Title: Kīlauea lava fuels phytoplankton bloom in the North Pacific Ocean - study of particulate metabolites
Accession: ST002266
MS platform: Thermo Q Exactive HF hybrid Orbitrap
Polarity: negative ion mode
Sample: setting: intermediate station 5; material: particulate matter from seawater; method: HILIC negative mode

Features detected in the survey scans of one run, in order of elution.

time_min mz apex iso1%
9.46 350.868 9.3e4 -
9.46 84.008 8.0e4 -
9.46 283.630 7.4e4 -
9.46 94.963 4.5e4 -
9.47 152.970 6.4e4 -
9.49 61.115 3.5e5 -
9.49 178.815 2.5e5 -
9.49 96.959 1.6e5 -
9.49 253.093 1.5e5 -
9.50 101.023 6.7e4 -
9.52 171.831 3.3e5 -
9.52 114.935 3.1e5 -
9.52 173.828 1.3e5 -
9.52 289.070 1.2e5 -
9.52 152.947 1.2e5 -
9.52 138.874 6.5e4 -
9.55 166.927 8.7e4 -
9.55 210.938 6.3e4 -
9.57 92.049 9.4e4 -
9.57 208.940 8.7e4 -
9.57 168.836 8.6e4 -
9.57 215.033 6.5e4 -
9.58 214.082 1.8e5 -
9.58 61.004 9.8e4 -
9.60 133.886 2.2e5 -
9.60 170.833 1.5e5 -
9.60 61.027 1.5e5 -
9.60 137.891 1.4e5 -
9.60 228.904 1.0e5 -
9.60 172.830 9.0e4 -
9.60 258.837 7.0e4 -
9.61 233.155 9.3e4 -
9.61 112.985 5.5e4 -
9.61 117.091 5.5e4 -
9.63 247.061 7.3e4 -
9.64 182.930 1.1e5 -
9.64 180.066 7.1e4 -
9.64 96.921 7.1e4 -
9.66 66.009 8.5e4 -
9.67 61.115 3.3e5 -
9.67 60.869 2.6e5 -
9.67 150.950 2.1e5 -
9.67 186.891 1.0e5 -
9.67 60.979 7.4e4 -
9.67 255.838 7.3e4 -
9.67 98.024 7.1e4 -
9.67 156.996 7.0e4 -
9.67 171.914 5.4e4 -
9.69 92.927 3.1e5 -
9.69 226.907 9.0e4 -
9.70 138.859 1.5e5 -
9.70 239.113 3.9e4 -
9.73 61.017 1.4e5 -
9.73 61.027 1.3e5 -
9.73 293.177 5.3e4 -
9.75 199.805 3.0e5 -
9.75 160.841 1.8e5 -
9.75 162.838 1.8e5 -
9.75 60.975 8.8e4 -
9.75 129.091 6.0e4 -
9.75 175.839 5.3e4 -
9.75 256.836 5.1e4 -
9.76 60.870 2.2e5 -
9.76 228.070 6.6e4 -
9.76 190.900 5.8e4 -
9.78 173.082 9.5e4 -
9.79 152.926 6.9e4 -
9.81 232.901 1.4e5 -
9.81 60.980 5.7e4 -
9.81 61.006 4.8e4 -
9.83 152.871 4.5e4 -
9.84 120.954 2.5e5 -
9.84 107.035 2.3e5 -
9.84 60.957 1.1e5 -
9.84 95.957 7.4e4 -
9.84 188.903 6.6e4 -
9.86 230.904 2.5e5 -
9.86 204.857 6.0e4 -
9.86 246.870 5.0e4 -
9.86 135.006 4.9e4 -
9.87 93.960 1.6e5 -
9.87 233.155 7.5e4 -
9.87 87.008 5.8e4 -
9.89 108.936 3.0e5 -
9.89 61.027 1.1e5 -
9.89 96.984 4.2e4 -
9.90 60.983 3.5e5 -
9.90 210.840 1.6e5 -
9.90 109.040 7.5e4 -
9.90 272.757 6.2e4 -
9.90 199.170 3.8e4 -
9.92 270.760 1.2e5 -
9.92 184.894 1.1e5 -
9.92 114.901 5.1e4 -
9.93 122.951 9.6e4 -
9.93 216.856 7.7e4 -
9.93 112.998 5.0e4 -
9.93 116.917 4.3e4 -
9.95 205.849 1.1e5 -
9.95 192.874 1.0e5 -
9.95 332.917 7.5e4 -
9.95 130.503 6.0e4 -
9.97 319.736 2.4e5 -
9.97 313.909 6.4e4 -
9.97 247.061 5.9e4 -
9.98 60.869 1.5e5 -
9.98 209.844 8.4e4 -
9.98 151.951 6.3e4 -
9.98 215.859 5.6e4 -
10.00 323.730 2.1e5 -
10.00 207.846 1.7e5 -
10.00 317.739 1.0e5 -
10.00 325.728 7.5e4 -
10.00 266.765 4.4e4 -
10.01 321.733 2.7e5 -
10.01 190.877 2.4e5 -
10.01 214.859 1.6e5 -
10.01 212.862 1.5e5 -
10.01 187.883 1.3e5 -
10.01 284.768 1.2e5 -
10.01 127.076 1.1e5 -
10.01 605.518 5.8e4 -
10.01 213.863 4.0e4 -
10.03 171.066 2.7e5 -
10.03 316.738 2.3e5 -
10.03 96.953 1.0e5 -
10.03 171.138 4.4e4 -
10.04 168.916 3.1e5 -
10.04 338.707 9.7e4 -
10.06 324.727 2.6e5 -
10.06 212.948 1.2e5 -
10.06 282.771 1.2e5 -
10.06 330.920 1.2e5 -
10.06 238.793 1.1e5 -
10.06 130.503 7.0e4 -
10.06 204.857 6.6e4 -
10.06 60.977 4.1e4 -
10.07 197.808 2.5e5 -
10.07 312.909 2.4e5 -
10.07 162.838 1.5e5 -
10.07 189.880 1.2e5 -
10.07 314.906 1.2e5 -
10.07 336.710 1.1e5 -
10.07 172.910 8.7e4 -
10.07 231.904 5.2e4 -
10.07 331.919 4.5e4 -
10.09 170.913 2.5e5 -
10.09 155.001 2.5e5 -
10.09 290.871 1.7e5 -
10.09 110.933 1.1e5 -
10.09 214.945 8.5e4 -
10.09 292.868 7.9e4 -
10.09 311.912 6.2e4 -
10.12 187.097 1.6e5 -
10.12 60.870 1.3e5 -
10.12 214.081 1.1e5 -
10.12 130.503 7.4e4 -
10.14 342.000 1.9e5 -
10.14 60.983 1.9e5 -
10.14 209.934 1.3e5 -
10.14 431.929 1.3e5 40
10.14 132.056 7.7e4 -
10.14 303.031 5.0e4 -
10.15 433.926 2.6e5 37
10.15 240.790 2.2e5 -
10.15 304.027 1.0e5 -
10.15 326.724 8.6e4 -
10.15 626.131 5.6e4 -
10.15 437.920 4.8e4 -
10.17 268.902 1.5e5 -
10.17 334.713 9.9e4 -
10.17 182.082 9.2e4 -
10.17 226.072 8.6e4 -
10.17 332.917 7.4e4 -
10.17 191.877 6.7e4 -
10.17 605.542 6.4e4 -
10.18 242.787 2.2e5 -
10.18 302.029 1.9e5 -
10.18 181.071 1.7e5 -
10.18 179.860 1.0e5 -
10.18 200.093 9.8e4 -
10.18 244.784 7.2e4 -
10.18 368.849 7.2e4 -
10.18 626.157 6.0e4 -
10.18 141.001 5.6e4 -
10.18 114.901 5.3e4 -
10.18 290.906 5.1e4 -
10.20 287.912 1.8e5 -
10.20 213.073 7.2e4 -
10.20 137.940 6.0e4 -
10.21 248.055 3.5e5 -
10.21 346.880 2.7e5 -
10.21 174.860 2.5e5 -
10.21 233.924 2.5e5 -
10.21 364.890 2.5e5 -
10.21 178.858 2.4e5 -
10.21 310.903 2.4e5 -
10.21 177.859 2.3e5 -
10.21 234.922 2.2e5 -
10.21 176.858 1.9e5 -
10.21 61.001 1.7e5 -
10.21 182.861 1.6e5 -
10.21 370.869 1.6e5 -
10.21 268.762 1.6e5 -
10.21 270.760 1.3e5 -
10.21 366.887 1.3e5 -
10.21 182.856 1.1e5 -
10.21 257.940 1.1e5 -
10.21 107.035 1.0e5 -
10.21 115.920 9.3e4 -
10.21 289.909 7.4e4 -
10.21 442.867 7.1e4 -
10.21 270.899 7.1e4 -
10.21 171.914 6.2e4 -
10.21 204.857 5.5e4 -
10.23 128.515 9.6e4 -
10.23 291.067 7.9e4 -
10.24 245.044 1.3e5 -
10.24 169.098 5.9e4 -
10.26 169.917 8.4e4 -
10.26 293.891 5.6e4 -
10.26 61.008 5.2e4 -
10.28 116.917 7.0e4 -
10.31 130.503 1.0e5 -
10.31 142.914 5.3e4 -
10.32 289.070 2.3e5 -
10.32 247.061 9.0e4 -
10.32 313.909 6.1e4 -
10.32 365.889 4.4e4 -
10.34 113.923 2.8e5 -
10.34 195.811 1.1e5 -
10.34 211.931 5.3e4 -
10.35 227.757 8.1e4 -
10.35 130.778 4.2e4 -
10.35 157.015 4.0e4 -
10.37 170.996 1.1e5 -
10.42 202.860 4.7e4 -
10.43 74.993 2.5e5 -
10.43 89.023 5.6e4 -
10.43 137.940 5.6e4 -
10.43 116.927 4.4e4 -
10.45 93.922 8.2e4 -
10.48 187.061 2.0e5 -
10.48 308.878 6.9e4 -
10.48 169.098 6.4e4 -
10.48 154.898 3.7e4 -
10.48 129.271 3.2e4 -
10.49 61.001 8.1e4 -
10.49 108.901 6.9e4 -
10.49 99.008 4.6e4 -
10.51 287.125 1.1e5 -
10.51 84.008 4.3e4 -
10.53 314.726 5.5e4 -
10.53 371.869 4.2e4 -
10.54 214.081 3.4e4 -
10.57 130.504 1.3e5 -
10.59 96.921 1.0e5 -
10.59 204.825 7.1e4 -
10.59 138.019 5.8e4 -
10.59 96.927 4.9e4 -
10.60 128.999 4.8e4 -
10.60 88.003 3.7e4 -
10.62 215.033 1.0e5 -
10.63 247.061 5.9e4 -
10.65 112.985 1.3e5 -
10.65 142.914 6.1e4 -
10.65 217.030 3.7e4 -
10.68 184.007 1.4e5 -
10.68 170.833 6.3e4 -
10.68 385.067 6.0e4 -
10.70 283.130 1.8e5 -
10.70 128.515 1.2e5 -
10.70 265.120 8.4e4 -
10.70 130.999 5.2e4 -
10.70 313.909 3.9e4 -
10.71 227.756 8.5e4 -
10.71 68.995 4.4e4 -
10.73 154.017 2.8e5 -
10.74 233.155 5.6e4 -
10.77 99.925 2.1e5 -
10.77 128.515 1.1e5 -
10.77 87.008 6.5e4 -
10.79 245.043 2.3e5 -
10.79 236.114 1.5e5 -
10.79 338.966 6.5e4 -
10.79 340.963 6.2e4 -
10.79 138.859 5.4e4 -
10.82 198.954 2.0e5 -
10.82 286.107 1.7e5 -
10.82 160.841 4.0e4 -
10.84 258.921 1.8e5 -
10.84 108.901 6.9e4 -
10.85 490.491 9.3e4 -
10.85 314.726 6.7e4 -
10.85 260.078 6.3e4 -
10.87 597.496 5.9e4 -
10.88 696.000 2.1e5 -
10.88 694.669 2.1e5 -
10.88 696.666 1.7e5 -
10.88 840.006 1.5e5 -
10.88 517.326 1.0e5 -
10.88 192.812 8.8e4 -
10.88 160.061 8.8e4 -
10.88 489.492 6.7e4 -
10.90 135.029 3.4e5 -
10.90 498.326 1.9e5 -
10.90 515.993 1.8e5 -
10.90 623.998 1.6e5 -
10.90 303.980 1.4e5 -
10.90 802.672 1.2e5 -
10.90 800.674 9.6e4 -
10.90 461.992 8.9e4 -
10.90 622.998 8.7e4 -
10.90 357.982 8.5e4 -
10.90 460.993 7.2e4 -
10.90 621.999 6.9e4 -
10.91 301.983 1.8e5 -
10.91 329.483 1.7e5 -
10.91 356.984 1.5e5 -
10.91 464.988 1.1e5 -
10.91 256.967 6.9e4 -
10.91 299.986 6.2e4 -
10.91 516.659 6.1e4 -
10.91 99.008 5.7e4 -
10.91 202.828 5.3e4 -
10.93 172.957 3.4e5 -
10.93 288.909 3.3e5 -
10.93 839.338 2.3e5 -
10.93 292.892 2.0e5 -
10.93 131.274 1.9e5 -
10.93 130.504 1.9e5 -
10.93 499.657 1.8e5 -
10.93 498.992 1.8e5 -
10.93 128.515 1.7e5 -
10.93 129.269 1.6e5 -
10.93 310.902 1.5e5 -
10.93 233.924 1.4e5 -
10.93 268.902 1.4e5 -
10.93 783.008 1.4e5 62
10.93 163.043 1.3e5 -
10.93 327.486 1.2e5 -
10.93 370.869 1.1e5 -
10.93 234.922 1.0e5 -
10.93 366.887 9.1e4 -
10.93 496.995 9.1e4 -
10.93 658.667 8.7e4 -
10.93 730.670 8.2e4 -
10.93 642.331 8.0e4 -
10.93 480.658 6.0e4 -
10.93 112.998 5.9e4 -
10.94 74.939 3.3e5 -
10.94 197.973 3.0e5 -
10.94 838.008 3.0e5 47
10.94 123.948 2.6e5 -
10.94 154.947 2.3e5 -
10.94 462.990 2.2e5 -
10.94 130.861 2.1e5 -
10.94 695.334 2.0e5 -
10.94 128.864 1.9e5 -
10.94 330.482 1.8e5 -
10.94 364.890 1.8e5 -
10.94 836.675 1.8e5 -
10.94 328.485 1.4e5 -
10.94 91.966 1.4e5 -
10.94 209.934 1.4e5 -
10.94 677.000 1.4e5 -
10.94 355.985 1.4e5 -
10.94 497.660 1.3e5 -
10.94 287.912 1.3e5 -
10.94 331.480 1.3e5 -
10.94 835.344 1.2e5 -
10.94 106.922 1.0e5 -
10.94 409.987 1.0e5 -
10.94 444.655 9.8e4 -
10.94 659.998 9.3e4 -
10.94 246.982 8.9e4 -
10.94 95.919 8.8e4 -
10.94 250.977 8.8e4 -
10.94 346.879 8.6e4 -
10.94 353.988 8.1e4 -
10.94 677.667 8.0e4 -
10.94 130.778 7.9e4 -
10.94 411.984 7.8e4 -
10.94 492.488 7.3e4 -
10.94 132.492 7.0e4 -
10.94 732.003 6.6e4 -
10.94 436.488 6.6e4 -
10.94 128.783 5.5e4 -
10.96 150.860 3.1e5 -
10.96 125.945 2.9e5 -
10.96 836.010 2.5e5 44
10.96 837.341 2.3e5 -
10.96 838.673 2.1e5 -
10.96 108.919 1.1e5 -
10.96 730.002 1.0e5 -
10.96 516.992 9.4e4 -
10.96 194.809 9.4e4 -
10.96 133.281 8.1e4 -
10.96 127.942 6.6e4 -
10.96 165.040 5.1e4 -
